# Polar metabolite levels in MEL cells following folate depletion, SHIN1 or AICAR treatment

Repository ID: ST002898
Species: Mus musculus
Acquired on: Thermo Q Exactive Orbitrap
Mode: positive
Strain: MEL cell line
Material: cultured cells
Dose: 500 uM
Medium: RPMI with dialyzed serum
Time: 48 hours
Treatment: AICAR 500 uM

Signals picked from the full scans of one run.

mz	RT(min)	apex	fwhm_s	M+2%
126.103	0.19	4.9e6	9	-
98.071	0.24	4.2e7	9	-
126.103	0.33	5.5e6	21	-
73.076	0.46	3.7e6	9	-
144.982	0.48	5.7e6	6	-
146.981	0.48	2.4e6	6	-
123.079	0.51	6.1e6	7	-
81.045	0.53	9.1e6	7	-
83.060	0.53	4.8e6	13	-
99.055	0.53	2.6e6	13	-
135.079	0.53	2.3e6	19	-
85.076	0.56	1.7e7	12	-
126.103	0.63	5.1e6	21	-
103.087	0.78	4.5e6	34	-
103.087	0.87	4.1e6	6	-
85.076	1.00	1.5e7	18	-
123.079	1.02	3.8e6	12	-
85.076	1.22	2.2e7	7	-
118.086	1.22	3.1e6	57	-
99.055	1.22	2.7e6	31	-
81.045	1.24	7.9e6	21	-
126.103	1.27	5.5e6	35	-
144.982	1.32	4.5e6	6	-
98.071	1.59	4.9e7	6	-
85.076	1.59	1.6e7	6	-
339.289	1.61	2.6e6	8	-
81.045	1.66	1.1e7	14	-
902.395	1.66	5.1e6	7	17
123.079	1.66	4.5e6	14	-
385.274	1.66	4.1e6	6	-
838.559	1.66	3.0e6	10	25
885.368	1.66	3.0e6	7	-
884.544	1.66	2.7e6	9	-
832.585	1.68	1.7e7	14	-
764.522	1.68	3.6e6	14	-
804.554	1.68	3.5e6	14	-
904.591	1.68	2.4e6	10	-
790.537	1.68	2.3e6	13	-
856.584	1.68	2.2e6	13	-
149.023	1.71	4.0e6	17	-
830.570	1.71	3.9e6	14	-
784.585	1.75	3.8e7	14	-
808.585	1.75	2.9e7	14	-
782.569	1.75	2.6e7	16	-
391.284	1.75	2.2e7	11	-
730.539	1.75	2.1e7	14	-
806.569	1.75	1.9e7	14	-
810.599	1.75	1.4e7	14	29
780.553	1.75	1.3e7	14	-
834.600	1.75	1.0e7	14	-
833.589	1.75	9.5e6	14	-
766.537	1.75	8.7e6	16	-
744.554	1.75	6.3e6	20	-
770.605	1.75	5.8e6	23	-
740.523	1.75	5.4e6	16	-
794.605	1.75	5.3e6	16	-
768.551	1.75	4.1e6	14	-
792.590	1.75	3.7e6	14	-
724.528	1.75	3.5e6	16	-
750.541	1.75	3.4e6	16	-
778.538	1.75	3.0e6	13	-
796.620	1.75	2.9e6	25	-
766.573	1.75	2.8e6	14	-
792.552	1.75	2.4e6	16	-
738.507	1.75	2.4e6	14	-
765.525	1.75	2.4e6	13	-
770.568	1.75	2.3e6	14	-
84.284	1.75	2.2e6	12	-
399.250	1.76	1.7e7	9	4
361.222	1.76	7.2e6	9	-
378.249	1.76	3.4e6	10	-
760.584	1.78	1.4e8	26	12
732.554	1.78	1.0e8	23	14
758.569	1.78	8.9e7	22	-
786.600	1.78	7.5e7	25	15
706.538	1.78	1.9e7	23	-
704.523	1.78	1.9e7	14	-
746.570	1.78	1.4e7	25	-
756.554	1.78	1.3e7	14	-
718.574	1.78	1.1e7	25	-
744.590	1.78	1.0e7	25	-
772.584	1.78	9.9e6	23	-
678.506	1.78	7.5e6	22	8
718.538	1.78	7.1e6	14	-
768.589	1.78	5.2e6	22	-
754.538	1.78	3.5e6	16	-
81.394	1.78	3.3e6	12	-
84.285	1.78	2.7e6	12	-
81.393	1.78	2.6e6	12	-
87.400	1.78	2.3e6	25	-
73.076	1.80	8.1e6	6	-
745.594	1.83	4.2e6	25	-
763.594	1.83	3.3e6	26	-
771.608	1.83	2.6e6	25	-
720.552	1.83	2.3e6	25	-
393.286	1.85	1.0e8	10	3
376.259	1.85	3.5e7	10	2
81.045	1.85	1.1e7	9	-
772.621	1.85	6.6e6	32	-
123.079	1.85	5.9e6	6	-
